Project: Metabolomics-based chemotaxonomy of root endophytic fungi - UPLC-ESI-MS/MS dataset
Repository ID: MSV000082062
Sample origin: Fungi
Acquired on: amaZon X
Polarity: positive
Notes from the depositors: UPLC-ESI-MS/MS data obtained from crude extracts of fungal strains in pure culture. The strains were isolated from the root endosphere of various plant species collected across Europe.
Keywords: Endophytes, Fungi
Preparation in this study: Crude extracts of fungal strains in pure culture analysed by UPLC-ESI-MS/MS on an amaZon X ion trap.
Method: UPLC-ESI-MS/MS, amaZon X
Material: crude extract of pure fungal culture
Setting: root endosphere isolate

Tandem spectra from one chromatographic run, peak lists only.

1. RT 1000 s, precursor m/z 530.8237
<peaks>
217.0467; 5
296.3332; 29
364.3186; 17
366.3534; 9
390.3610; 18
391.4099; 12
392.4245; 7
393.3336; 5
394.3512; 6
402.3434; 9
403.4406; 6
420.3853; 13
470.4664; 19
471.4578; 17
484.5210; 5
512.4406; 100
513.4324; 43
514.3823; 12
</peaks>

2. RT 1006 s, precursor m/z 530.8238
<peaks>
234.1481; 11
296.3378; 36
297.3387; 6
364.3600; 13
390.3942; 18
391.4786; 10
393.3265; 6
402.3370; 6
420.4164; 12
421.4825; 5
442.3843; 7
470.4149; 19
471.4666; 15
484.4449; 10
494.4291; 5
512.4188; 100
513.4327; 45
514.4872; 6
</peaks>

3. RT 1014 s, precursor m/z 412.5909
<peaks>
126.0625; 15
267.2513; 9
280.2355; 34
281.2766; 9
296.2764; 22
306.3304; 17
308.2943; 100
309.3249; 33
324.2905; 11
336.2514; 7
348.3114; 9
354.3624; 14
355.3004; 8
364.2757; 9
364.4515; 9
366.3966; 18
394.3072; 11
396.1574; 7
</peaks>

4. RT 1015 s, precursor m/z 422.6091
<peaks>
134.1062; 9
148.1016; 7
195.0736; 8
296.3215; 5
322.2444; 14
336.2517; 100
337.2238; 24
350.3001; 11
364.3224; 4
394.3734; 5
404.3642; 5
</peaks>

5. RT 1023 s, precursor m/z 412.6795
<peaks>
126.1395; 48
135.0203; 22
201.0218; 18
254.9939; 23
258.8660; 16
280.2918; 46
308.2961; 100
309.3055; 42
324.3873; 24
338.2869; 19
351.2216; 20
364.3459; 29
366.2852; 27
367.4282; 21
382.3093; 25
395.1009; 17
395.4628; 18
396.3060; 23
</peaks>

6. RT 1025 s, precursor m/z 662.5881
<peaks>
218.0420; 12
236.1026; 5
336.1235; 82
337.1377; 15
354.1171; 6
449.2307; 27
450.2132; 6
549.2567; 100
550.2518; 23
551.2319; 8
</peaks>

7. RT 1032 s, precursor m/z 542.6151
<peaks>
308.2424; 7
324.3195; 17
338.3068; 12
354.3265; 100
355.3529; 22
418.3163; 9
468.3963; 37
469.4374; 12
470.3738; 7
471.4816; 5
474.3746; 10
480.3811; 6
496.3765; 7
498.4402; 36
499.3453; 8
524.4380; 21
525.4392; 7
526.4202; 5
</peaks>

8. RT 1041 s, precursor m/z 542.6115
<peaks>
160.0136; 12
246.0038; 11
324.2620; 11
354.3163; 100
355.3395; 13
390.4506; 10
398.3824; 22
399.3307; 13
422.4258; 36
452.2406; 10
468.4087; 32
469.4214; 23
470.5544; 15
474.2827; 10
485.3996; 10
498.4084; 61
524.2437; 17
526.4133; 50
</peaks>

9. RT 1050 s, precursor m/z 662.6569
<peaks>
196.1256; 3
218.1161; 12
236.0861; 6
336.1497; 92
337.1797; 21
354.0290; 6
449.1992; 35
450.1620; 5
495.1511; 4
549.2347; 100
550.2490; 24
551.2469; 12
607.3069; 9
</peaks>

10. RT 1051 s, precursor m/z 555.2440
<peaks>
214.9738; 36
324.1963; 46
325.3458; 29
326.3428; 30
327.1236; 92
371.1099; 66
393.4518; 29
423.4244; 40
440.3887; 51
480.9382; 56
509.2354; 39
511.1579; 100
512.4752; 35
521.3109; 29
536.3376; 31
537.2213; 61
539.3503; 32
553.1687; 31
</peaks>

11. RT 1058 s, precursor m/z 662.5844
<peaks>
218.1118; 10
336.1533; 91
337.1611; 21
338.1605; 3
354.1720; 9
449.2257; 32
450.2387; 9
495.2025; 15
496.3094; 7
549.2593; 100
550.2568; 15
551.2472; 16
562.3002; 3
607.2944; 18
</peaks>

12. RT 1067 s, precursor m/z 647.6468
<peaks>
235.0391; 13
273.0497; 3
291.1392; 9
311.0786; 5
329.1643; 22
347.1872; 18
348.1659; 4
385.2167; 33
386.2110; 7
387.2313; 5
403.2475; 3
423.1763; 4
441.2671; 100
442.2288; 25
443.3156; 5
535.2988; 6
591.3137; 44
592.3315; 13
</peaks>

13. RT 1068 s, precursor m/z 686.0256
<peaks>
196.0037; 11
429.0190; 45
430.1635; 7
557.2719; 7
625.2489; 7
638.4089; 8
639.2855; 12
640.3216; 100
641.2627; 49
642.3094; 15
665.6550; 10
665.9995; 8
666.4449; 12
667.5097; 12
668.3008; 19
668.4849; 12
669.4431; 20
675.4335; 7
</peaks>

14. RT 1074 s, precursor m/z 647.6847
<peaks>
235.0367; 12
291.0943; 15
329.1760; 21
330.1772; 4
347.1824; 15
367.1918; 3
385.2202; 34
386.2131; 11
403.1859; 4
423.2807; 4
441.2570; 100
442.2809; 30
479.2306; 4
535.2603; 11
591.3361; 54
592.3174; 19
593.3990; 4
643.2610; 13
</peaks>

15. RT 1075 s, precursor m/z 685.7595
<peaks>
195.9708; 8
361.1512; 10
429.0324; 44
429.9558; 14
445.0530; 6
527.1705; 8
593.6185; 8
607.7721; 7
638.2408; 13
640.3298; 100
641.2955; 31
644.1234; 6
651.5916; 9
666.6706; 11
667.1539; 12
667.6776; 10
668.4706; 17
669.3141; 11
</peaks>

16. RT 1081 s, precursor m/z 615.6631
<peaks>
241.2381; 11
325.2036; 11
335.2479; 16
337.2565; 25
339.2025; 11
441.3490; 9
505.4365; 9
523.4961; 27
524.3636; 9
531.4656; 9
541.5516; 10
542.3452; 26
543.2498; 12
559.4583; 18
579.4756; 9
597.4313; 100
598.4313; 66
599.4462; 13
</peaks>

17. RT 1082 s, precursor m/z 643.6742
<peaks>
277.2719; 49
337.1569; 46
365.1971; 34
382.3010; 43
419.1469; 43
556.3984; 44
580.9714; 42
597.3156; 43
599.2921; 81
622.6538; 100
623.0580; 53
624.4058; 89
625.4280; 45
625.8408; 36
627.2470; 53
629.3575; 49
634.9282; 37
641.3967; 50
</peaks>

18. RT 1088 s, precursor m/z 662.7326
<peaks>
218.0909; 13
336.1517; 86
337.1365; 15
354.1761; 10
355.1300; 4
449.2230; 27
450.2263; 5
495.1996; 36
496.2585; 11
549.2512; 100
550.2169; 21
551.2554; 48
552.2424; 15
563.4443; 4
590.3344; 4
607.2955; 33
608.2449; 12
622.2111; 4
</peaks>

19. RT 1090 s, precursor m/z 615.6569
<peaks>
269.2843; 10
335.1687; 10
373.2425; 9
403.3490; 9
415.2234; 15
425.3270; 9
503.3516; 14
505.4494; 14
517.3798; 15
523.3857; 23
542.3076; 36
543.3018; 21
557.3158; 8
559.3815; 12
577.9926; 11
597.4130; 100
598.4434; 34
604.4298; 9
</peaks>

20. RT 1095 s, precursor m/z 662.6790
<peaks>
218.0901; 20
236.0327; 7
336.1351; 94
337.0758; 20
449.2427; 28
450.2507; 7
495.2589; 35
496.1694; 13
549.2650; 100
550.2684; 21
551.2646; 55
552.2180; 6
557.4930; 7
607.3162; 44
608.3291; 7
616.9891; 6
640.3470; 5
650.5743; 9
</peaks>

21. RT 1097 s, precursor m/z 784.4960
<peaks>
301.1467; 73
486.8968; 79
604.5524; 57
627.6172; 66
629.4907; 79
649.3342; 66
661.2095; 65
684.4280; 67
708.6250; 67
737.1947; 59
742.2732; 60
743.4622; 57
763.7914; 67
764.5966; 73
765.3188; 59
765.5593; 66
777.9907; 100
782.4156; 100
</peaks>

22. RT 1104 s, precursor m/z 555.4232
<peaks>
422.1468; 26
442.9480; 21
455.1164; 41
456.4041; 26
481.7715; 31
483.1700; 21
491.0944; 28
496.1521; 35
496.9941; 32
497.8492; 38
511.2050; 28
524.9526; 43
526.0577; 42
527.6097; 19
536.9369; 31
538.5286; 25
539.0430; 100
553.3735; 30
</peaks>

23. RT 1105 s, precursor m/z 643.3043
<peaks>
196.1013; 100
359.1007; 31
527.8416; 29
542.7338; 45
544.4518; 52
550.8552; 33
552.8351; 31
555.1312; 46
563.1493; 32
596.5735; 51
599.2734; 90
604.2745; 28
609.3970; 30
623.6166; 32
624.2898; 70
625.5242; 31
626.3295; 39
637.4748; 34
</peaks>

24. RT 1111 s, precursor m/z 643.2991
<peaks>
361.8364; 43
405.1132; 61
428.8756; 36
493.1422; 86
542.2651; 47
542.6664; 52
555.2350; 40
565.3669; 42
584.2605; 58
594.3662; 39
595.5844; 38
597.5145; 47
599.2377; 100
599.5026; 51
602.4293; 46
626.0707; 35
627.3112; 40
631.7718; 35
</peaks>

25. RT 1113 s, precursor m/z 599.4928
<peaks>
334.0341; 47
415.1937; 50
423.3032; 31
493.1113; 27
502.0398; 24
507.9286; 30
519.0535; 32
540.6165; 32
544.8034; 27
553.0848; 41
554.7404; 28
555.2872; 100
557.8998; 51
561.5850; 26
576.5983; 37
577.4966; 38
580.2303; 27
581.4290; 41
</peaks>

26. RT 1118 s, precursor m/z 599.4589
<peaks>
294.1785; 32
463.7404; 45
509.0332; 56
511.3640; 39
540.5879; 43
547.5542; 36
550.7729; 46
552.1610; 64
552.7538; 50
553.1555; 46
554.8342; 36
555.1936; 100
556.2716; 69
557.3616; 46
575.0543; 36
581.1637; 66
582.8157; 78
592.3365; 42
</peaks>

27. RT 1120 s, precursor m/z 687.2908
<peaks>
361.8753; 100
493.1570; 85
587.1444; 42
596.9932; 56
597.4833; 94
612.8040; 40
615.8033; 62
634.2720; 50
640.0309; 62
640.3640; 74
641.4896; 47
643.1913; 70
643.3691; 54
644.8657; 42
645.1237; 52
668.1575; 81
668.4012; 85
678.9037; 53
</peaks>

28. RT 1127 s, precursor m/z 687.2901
<peaks>
389.2305; 28
433.1981; 27
605.9015; 36
606.7095; 21
614.6192; 27
629.0323; 22
636.7094; 22
640.3699; 100
641.3279; 48
643.2442; 49
643.6848; 38
645.8988; 23
654.9314; 40
665.5850; 27
668.4359; 33
669.3557; 41
678.7542; 31
685.3104; 26
</peaks>

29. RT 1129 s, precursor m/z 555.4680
<peaks>
282.1685; 42
424.2509; 55
455.1309; 88
464.9925; 43
497.1515; 49
501.6625; 41
509.7097; 100
511.3095; 66
512.0000; 34
513.1642; 45
525.9977; 51
530.0605; 35
533.7655; 41
537.8584; 48
538.7137; 35
539.0107; 75
540.9949; 38
545.0219; 40
</peaks>

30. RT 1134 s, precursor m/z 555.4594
<peaks>
361.8630; 63
364.1469; 37
424.8041; 39
433.0811; 42
455.1462; 34
493.0472; 37
493.4319; 36
510.0865; 64
511.2129; 73
514.2887; 36
517.7432; 55
522.5214; 63
527.2733; 80
528.4918; 50
531.7533; 40
536.5221; 38
538.0474; 35
539.0809; 100
</peaks>

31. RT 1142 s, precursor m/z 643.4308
<peaks>
493.3343; 73
509.3030; 59
542.6833; 46
555.1721; 49
556.0234; 77
567.4596; 47
569.6469; 53
580.2125; 50
589.5565; 45
596.5941; 69
599.1725; 100
621.8654; 59
624.0926; 46
625.2338; 60
626.2632; 81
627.7740; 54
631.4281; 51
640.2892; 48
</peaks>

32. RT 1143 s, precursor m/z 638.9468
<peaks>
185.8481; 7
196.0728; 72
214.1008; 35
268.0842; 11
268.3095; 12
314.1468; 13
427.0580; 14
427.3111; 36
441.0532; 8
517.6785; 7
527.2854; 100
541.2405; 11
606.4913; 11
612.0861; 9
614.8674; 15
621.2361; 31
622.2865; 26
637.1526; 10
</peaks>

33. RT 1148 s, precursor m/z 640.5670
<peaks>
185.9335; 14
196.0505; 100
197.1706; 15
214.1176; 32
414.2107; 13
427.2606; 13
428.1512; 13
492.1157; 6
527.2690; 74
528.2421; 9
539.8029; 19
541.3964; 7
603.2715; 6
612.2902; 39
613.3343; 7
618.2716; 10
622.2524; 14
623.2615; 18
</peaks>

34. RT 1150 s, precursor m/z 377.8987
<peaks>
111.1372; 21
143.0325; 27
145.0269; 25
149.0927; 23
157.0792; 29
159.0566; 94
171.0827; 97
172.1512; 27
173.0935; 18
213.1409; 48
239.1136; 32
250.2651; 27
251.1662; 49
253.1035; 100
294.1992; 53
295.2084; 20
309.1461; 56
321.1481; 22
</peaks>

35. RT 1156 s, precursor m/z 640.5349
<peaks>
186.0840; 7
196.0979; 100
197.1781; 9
214.1264; 85
383.2097; 4
398.3016; 4
399.0843; 9
427.1668; 43
428.0689; 6
445.1177; 6
527.2821; 28
527.4819; 5
528.3492; 10
534.2094; 6
612.2804; 24
613.3358; 15
624.4280; 11
638.5532; 8
</peaks>

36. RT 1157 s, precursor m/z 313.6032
<peaks>
103.1286; 16
111.0553; 31
113.0846; 17
123.1125; 87
136.9566; 11
153.1152; 10
163.1776; 12
165.1244; 23
238.2091; 20
239.1449; 18
247.1155; 10
257.1393; 75
258.1985; 21
295.1865; 40
296.2614; 100
297.0216; 27
302.8970; 19
304.1077; 15
</peaks>
